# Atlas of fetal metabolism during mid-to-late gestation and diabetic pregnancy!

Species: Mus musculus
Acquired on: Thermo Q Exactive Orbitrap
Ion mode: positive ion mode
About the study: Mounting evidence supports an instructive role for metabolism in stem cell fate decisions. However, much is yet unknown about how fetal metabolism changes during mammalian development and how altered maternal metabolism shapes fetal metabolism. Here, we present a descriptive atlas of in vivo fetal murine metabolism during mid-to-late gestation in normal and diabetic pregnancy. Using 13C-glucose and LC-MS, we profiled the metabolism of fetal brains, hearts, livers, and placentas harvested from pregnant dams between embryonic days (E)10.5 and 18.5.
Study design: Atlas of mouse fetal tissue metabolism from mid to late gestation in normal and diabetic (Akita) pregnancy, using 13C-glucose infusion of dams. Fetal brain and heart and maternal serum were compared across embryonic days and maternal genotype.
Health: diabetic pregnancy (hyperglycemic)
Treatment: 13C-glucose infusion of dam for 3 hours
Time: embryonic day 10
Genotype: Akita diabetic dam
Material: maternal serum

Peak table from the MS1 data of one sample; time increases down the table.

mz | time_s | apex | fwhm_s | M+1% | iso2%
877.800 | 130 | 9.0e4 | 47 | - | -
197.093 | 130 | 8.0e4 | 28 | - | -
192.068 | 133 | 2.5e5 | 56 | - | -
383.326 | 133 | 2.1e5 | 40 | - | -
217.154 | 133 | 1.1e5 | 33 | - | -
203.127 | 133 | 9.5e4 | 53 | - | -
152.047 | 133 | 8.4e4 | 114 | - | -
433.330 | 133 | 8.0e4 | 117 | - | -
924.795 | 133 | 7.1e4 | 28 | - | -
342.310 | 136 | 3.1e5 | 52 | 19 | -
590.359 | 136 | 2.1e5 | 52 | - | -
156.102 | 136 | 1.9e5 | 55 | - | -
162.112 | 136 | 1.6e5 | 52 | - | -
171.120 | 136 | 1.1e5 | 55 | - | -
282.341 | 136 | 1.0e5 | 37 | - | -
183.112 | 136 | 1.0e5 | 34 | - | -
251.102 | 139 | 2.1e5 | 49 | - | -
100.076 | 139 | 2.1e5 | 34 | - | -
202.053 | 139 | 1.1e5 | 34 | - | -
898.782 | 139 | 1.1e5 | 40 | 72 | -
323.109 | 139 | 6.5e4 | 25 | - | -
86.060 | 142 | 2.1e5 | 34 | - | -
876.795 | 142 | 1.8e5 | 48 | - | -
218.175 | 142 | 1.5e5 | 37 | - | -
166.032 | 142 | 8.5e4 | 16 | - | -
199.169 | 142 | 6.9e4 | 117 | - | -
214.154 | 142 | 6.1e4 | 31 | - | -
449.144 | 142 | 5.4e4 | 15 | - | -
280.142 | 146 | 9.6e4 | 28 | - | -
313.175 | 146 | 5.3e4 | 130 | - | -
217.106 | 146 | 5.2e4 | 124 | - | -
282.156 | 149 | 3.3e5 | 31 | - | -
162.058 | 149 | 3.2e5 | 53 | - | -
180.065 | 149 | 2.0e5 | 53 | - | -
280.388 | 149 | 1.3e5 | 19 | - | -
429.313 | 149 | 5.1e4 | 31 | - | -
246.133 | 149 | 4.4e4 | 124 | - | -
160.096 | 152 | 2.0e5 | 77 | - | -
243.097 | 152 | 1.4e5 | 31 | - | -
132.102 | 152 | 1.2e5 | 38 | - | -
